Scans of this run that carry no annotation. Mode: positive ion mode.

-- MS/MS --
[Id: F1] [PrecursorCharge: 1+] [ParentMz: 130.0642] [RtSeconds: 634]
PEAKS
m=60.090 i=4
m=70.089 i=9
m=72.065 i=9
m=74.098 i=62
m=83.120 i=9
m=85.072 i=16
m=87.093 i=100
m=99.051 i=16
m=103.036 i=14
m=112.086 i=92
m=121.072 i=4

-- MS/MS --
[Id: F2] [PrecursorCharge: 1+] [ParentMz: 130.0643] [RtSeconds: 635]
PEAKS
m=84.073 i=100
m=101.017 i=4
m=112.149 i=26

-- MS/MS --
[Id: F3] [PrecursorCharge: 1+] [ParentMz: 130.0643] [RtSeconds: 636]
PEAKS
m=69.095 i=10
m=74.096 i=44
m=80.057 i=8
m=85.035 i=16
m=86.037 i=39
m=86.990 i=100
m=97.076 i=3
m=103.104 i=7
m=109.997 i=4
m=115.130 i=12

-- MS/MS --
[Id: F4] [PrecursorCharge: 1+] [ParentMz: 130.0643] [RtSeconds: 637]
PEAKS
m=85.075 i=10
m=87.021 i=100
m=97.110 i=8
m=99.126 i=22
m=99.973 i=4

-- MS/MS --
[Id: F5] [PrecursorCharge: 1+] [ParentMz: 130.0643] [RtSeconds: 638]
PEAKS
m=57.032 i=3
m=71.014 i=6
m=87.100 i=100
m=103.129 i=5
m=110.035 i=5
m=112.150 i=70
m=113.111 i=17
m=118.954 i=4

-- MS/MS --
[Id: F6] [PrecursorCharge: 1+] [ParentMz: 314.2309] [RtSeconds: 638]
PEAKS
m=135.134 i=10
m=153.111 i=19
m=171.148 i=3
m=255.210 i=100

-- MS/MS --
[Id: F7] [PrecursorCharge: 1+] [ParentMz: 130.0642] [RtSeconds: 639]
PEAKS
m=84.102 i=100
m=85.095 i=16
m=86.120 i=14
m=87.018 i=51
m=98.132 i=41
m=99.107 i=13
m=113.128 i=7
m=115.132 i=3

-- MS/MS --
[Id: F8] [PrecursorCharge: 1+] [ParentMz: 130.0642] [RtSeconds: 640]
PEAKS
m=84.095 i=100
m=86.096 i=33
m=87.040 i=42
m=88.121 i=8
m=98.110 i=42
m=99.032 i=9
m=101.001 i=3
m=102.140 i=49
m=102.917 i=3
m=112.123 i=26

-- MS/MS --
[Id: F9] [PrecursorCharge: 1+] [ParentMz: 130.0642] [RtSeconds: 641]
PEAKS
m=57.081 i=4
m=84.116 i=100
m=86.088 i=22
m=97.129 i=11
m=98.121 i=18
m=99.137 i=11
m=101.097 i=3
m=110.101 i=5

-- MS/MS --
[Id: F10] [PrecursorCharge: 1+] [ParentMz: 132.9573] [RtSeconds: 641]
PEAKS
m=88.117 i=6
m=88.994 i=73
m=90.054 i=3
m=101.015 i=81
m=105.099 i=100

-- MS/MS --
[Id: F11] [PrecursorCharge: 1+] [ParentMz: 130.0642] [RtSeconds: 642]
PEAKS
m=69.099 i=3
m=84.107 i=100
m=85.012 i=18
m=87.050 i=62
m=99.052 i=12
m=103.102 i=7
m=110.116 i=3
m=112.144 i=29

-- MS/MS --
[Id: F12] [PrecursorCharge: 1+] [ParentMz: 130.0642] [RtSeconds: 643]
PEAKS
m=69.088 i=3
m=74.093 i=35
m=86.122 i=21
m=87.019 i=100
m=101.068 i=11
m=113.155 i=33

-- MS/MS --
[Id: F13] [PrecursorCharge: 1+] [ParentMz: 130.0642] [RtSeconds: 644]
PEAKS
m=85.101 i=27
m=87.077 i=100
m=100.960 i=4
m=102.038 i=60
m=112.102 i=35
m=113.118 i=28

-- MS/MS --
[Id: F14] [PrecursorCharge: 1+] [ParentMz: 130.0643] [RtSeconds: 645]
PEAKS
m=74.054 i=20
m=84.098 i=100
m=85.083 i=7
m=86.061 i=14
m=87.097 i=44
m=88.123 i=23
m=99.061 i=5
m=103.126 i=5
m=110.091 i=4
m=113.096 i=12
m=121.074 i=5

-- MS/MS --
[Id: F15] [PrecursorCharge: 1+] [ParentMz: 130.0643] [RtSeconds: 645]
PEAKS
m=86.108 i=34
m=87.029 i=100
m=91.107 i=20
m=94.122 i=4
m=103.141 i=8
m=112.116 i=48
m=114.016 i=6

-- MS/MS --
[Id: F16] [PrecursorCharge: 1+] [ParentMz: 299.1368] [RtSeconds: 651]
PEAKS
m=198.104 i=6
m=211.146 i=6
m=212.137 i=7
m=225.186 i=7
m=226.167 i=12
m=227.168 i=6
m=238.224 i=7
m=239.177 i=17
m=240.174 i=22
m=253.193 i=5
m=254.217 i=17
m=255.238 i=19
m=256.230 i=6
m=257.208 i=19
m=269.221 i=4
m=271.243 i=100
m=272.204 i=12
m=281.275 i=12
m=282.210 i=16
m=284.197 i=25
m=285.207 i=3

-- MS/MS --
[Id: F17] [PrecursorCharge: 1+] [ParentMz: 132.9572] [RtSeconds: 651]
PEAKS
m=87.046 i=8
m=88.039 i=4
m=88.940 i=55
m=91.065 i=6
m=93.039 i=4
m=101.004 i=52
m=105.062 i=100

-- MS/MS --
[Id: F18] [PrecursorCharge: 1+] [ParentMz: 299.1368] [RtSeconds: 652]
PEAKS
m=198.134 i=6
m=211.136 i=6
m=212.182 i=8
m=225.178 i=7
m=226.161 i=14
m=227.183 i=5
m=238.210 i=6
m=239.203 i=19
m=240.178 i=22
m=253.206 i=4
m=254.217 i=15
m=255.222 i=16
m=256.187 i=7
m=257.198 i=17
m=269.146 i=4
m=271.230 i=100
m=272.221 i=12
m=281.215 i=10
m=282.197 i=15
m=284.186 i=26
m=285.165 i=4

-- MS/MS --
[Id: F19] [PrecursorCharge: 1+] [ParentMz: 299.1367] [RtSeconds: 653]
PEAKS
m=198.128 i=6
m=211.164 i=5
m=212.194 i=8
m=225.182 i=6
m=226.170 i=13
m=227.185 i=6
m=238.190 i=7
m=239.168 i=19
m=240.194 i=21
m=241.200 i=3
m=253.233 i=5
m=254.213 i=14
m=255.246 i=17
m=256.195 i=7
m=257.206 i=16
m=269.200 i=4
m=271.245 i=100
m=272.204 i=11
m=281.257 i=11
m=282.200 i=16
m=284.179 i=28
m=285.195 i=4

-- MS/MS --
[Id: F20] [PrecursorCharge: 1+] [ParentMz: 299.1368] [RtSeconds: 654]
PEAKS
m=198.092 i=6
m=211.140 i=5
m=212.133 i=7
m=225.165 i=8
m=226.137 i=15
m=227.160 i=6
m=238.176 i=7
m=239.121 i=18
m=240.190 i=25
m=241.165 i=3
m=253.220 i=6
m=254.193 i=16
m=255.198 i=17
m=256.190 i=8
m=257.213 i=17
m=269.201 i=5
m=271.224 i=100
m=272.198 i=13
m=281.220 i=10
m=282.167 i=16
m=284.186 i=28

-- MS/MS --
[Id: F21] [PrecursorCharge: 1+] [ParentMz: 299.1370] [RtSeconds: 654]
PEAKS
m=198.131 i=6
m=211.160 i=5
m=212.190 i=8
m=225.164 i=6
m=226.162 i=14
m=227.182 i=5
m=238.178 i=6
m=239.177 i=18
m=240.198 i=21
m=253.231 i=6
m=254.182 i=16
m=255.202 i=18
m=256.218 i=8
m=257.208 i=17
m=269.192 i=5
m=271.222 i=100
m=272.228 i=13
m=281.222 i=11
m=282.199 i=16
m=283.214 i=4
m=284.213 i=26
m=285.204 i=5

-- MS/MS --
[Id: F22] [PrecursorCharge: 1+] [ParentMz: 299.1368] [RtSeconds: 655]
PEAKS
m=198.068 i=6
m=211.149 i=5
m=212.147 i=8
m=225.139 i=6
m=226.151 i=14
m=227.161 i=6
m=238.190 i=8
m=239.157 i=20
m=240.162 i=23
m=241.170 i=3
m=253.224 i=6
m=254.210 i=16
m=255.218 i=17
m=256.197 i=9
m=257.195 i=18
m=269.198 i=5
m=271.208 i=100
m=272.175 i=13
m=281.242 i=12
m=282.188 i=17
m=284.206 i=26
m=285.168 i=3

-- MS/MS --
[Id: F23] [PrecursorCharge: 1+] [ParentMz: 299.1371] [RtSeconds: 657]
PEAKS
m=198.078 i=5
m=211.121 i=6
m=212.121 i=8
m=225.146 i=6
m=226.122 i=13
m=227.168 i=6
m=238.176 i=9
m=239.152 i=17
m=240.156 i=21
m=253.206 i=7
m=254.155 i=15
m=255.214 i=17
m=256.171 i=9
m=257.164 i=17
m=269.238 i=5
m=271.202 i=100
m=272.164 i=11
m=281.202 i=15
m=282.170 i=18
m=284.168 i=25
m=285.159 i=4

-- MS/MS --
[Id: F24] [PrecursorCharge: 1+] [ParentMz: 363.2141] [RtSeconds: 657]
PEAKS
m=121.097 i=13
m=147.122 i=4
m=171.131 i=3
m=187.095 i=3
m=201.127 i=3
m=209.152 i=5
m=223.180 i=6
m=225.204 i=6
m=239.181 i=3
m=241.202 i=8
m=249.225 i=8
m=251.215 i=8
m=253.243 i=3
m=263.311 i=5
m=267.250 i=29
m=269.245 i=14
m=279.262 i=9
m=281.260 i=16
m=285.274 i=7
m=287.294 i=4
m=291.269 i=18
m=297.282 i=24
m=299.275 i=6
m=309.274 i=57
m=315.233 i=8
m=327.296 i=100
m=327.919 i=3
m=345.307 i=58

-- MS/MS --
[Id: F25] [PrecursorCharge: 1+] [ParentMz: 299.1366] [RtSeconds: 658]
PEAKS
m=198.099 i=7
m=211.107 i=5
m=212.182 i=7
m=225.131 i=8
m=226.146 i=12
m=227.139 i=6
m=238.179 i=7
m=239.144 i=18
m=240.141 i=21
m=241.204 i=4
m=253.210 i=5
m=254.173 i=16
m=255.183 i=16
m=256.164 i=9
m=257.174 i=17
m=269.201 i=4
m=271.225 i=100
m=272.216 i=14
m=281.232 i=14
m=282.187 i=16
m=283.165 i=4
m=284.148 i=28
m=285.188 i=4

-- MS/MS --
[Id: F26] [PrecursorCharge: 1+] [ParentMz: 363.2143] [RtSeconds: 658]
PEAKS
m=121.113 i=12
m=147.147 i=6
m=171.117 i=4
m=175.124 i=4
m=185.215 i=4
m=187.110 i=4
m=223.181 i=6
m=225.241 i=5
m=239.223 i=4
m=241.268 i=9
m=243.292 i=3
m=249.215 i=7
m=251.207 i=8
m=265.221 i=4
m=267.259 i=30
m=269.273 i=15
m=279.250 i=10
m=281.250 i=16
m=285.262 i=7
m=291.270 i=16
m=297.290 i=22
m=299.297 i=7
m=301.354 i=4
m=309.268 i=59
m=315.263 i=7
m=327.256 i=100
m=327.952 i=4
m=345.314 i=60

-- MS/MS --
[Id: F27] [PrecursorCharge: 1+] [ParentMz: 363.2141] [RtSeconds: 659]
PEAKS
m=121.125 i=11
m=147.179 i=4
m=209.235 i=4
m=223.218 i=5
m=225.236 i=5
m=239.213 i=5
m=241.234 i=9
m=243.308 i=4
m=249.267 i=9
m=251.276 i=9
m=263.271 i=5
m=265.268 i=4
m=267.295 i=26
m=269.272 i=15
m=273.292 i=3
m=279.328 i=8
m=285.302 i=7
m=291.298 i=18
m=297.304 i=22
m=299.332 i=7
m=309.337 i=58
m=315.360 i=8
m=327.335 i=100
m=335.300 i=5
m=345.343 i=63

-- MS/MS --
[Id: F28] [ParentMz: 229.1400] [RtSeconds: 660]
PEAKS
m=111.049 i=8
m=129.128 i=33
m=141.113 i=4
m=147.040 i=47
m=183.185 i=4
m=187.076 i=6
m=193.108 i=12
m=194.238 i=4
m=197.117 i=9
m=201.203 i=6
m=211.161 i=100
m=212.195 i=8

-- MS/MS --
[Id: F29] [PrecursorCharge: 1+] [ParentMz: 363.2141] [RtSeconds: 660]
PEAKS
m=121.102 i=11
m=147.135 i=4
m=175.126 i=4
m=187.129 i=4
m=201.190 i=4
m=209.211 i=4
m=223.177 i=6
m=225.210 i=5
m=239.190 i=4
m=241.230 i=8
m=243.248 i=4
m=249.251 i=9
m=251.260 i=9
m=263.253 i=4
m=267.278 i=30
m=269.278 i=13
m=279.281 i=9
m=281.291 i=16
m=285.335 i=7
m=291.279 i=19
m=297.295 i=21
m=299.301 i=6
m=309.289 i=64
m=315.232 i=8
m=317.283 i=4
m=327.288 i=100
m=335.333 i=4
m=345.317 i=65

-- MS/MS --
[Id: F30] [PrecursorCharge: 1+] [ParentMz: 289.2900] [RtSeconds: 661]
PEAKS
m=89.092 i=32
m=107.092 i=100

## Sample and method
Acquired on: LTQ Orbitrap Velos (Thermo Scientific)
Run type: pooled QC
Study: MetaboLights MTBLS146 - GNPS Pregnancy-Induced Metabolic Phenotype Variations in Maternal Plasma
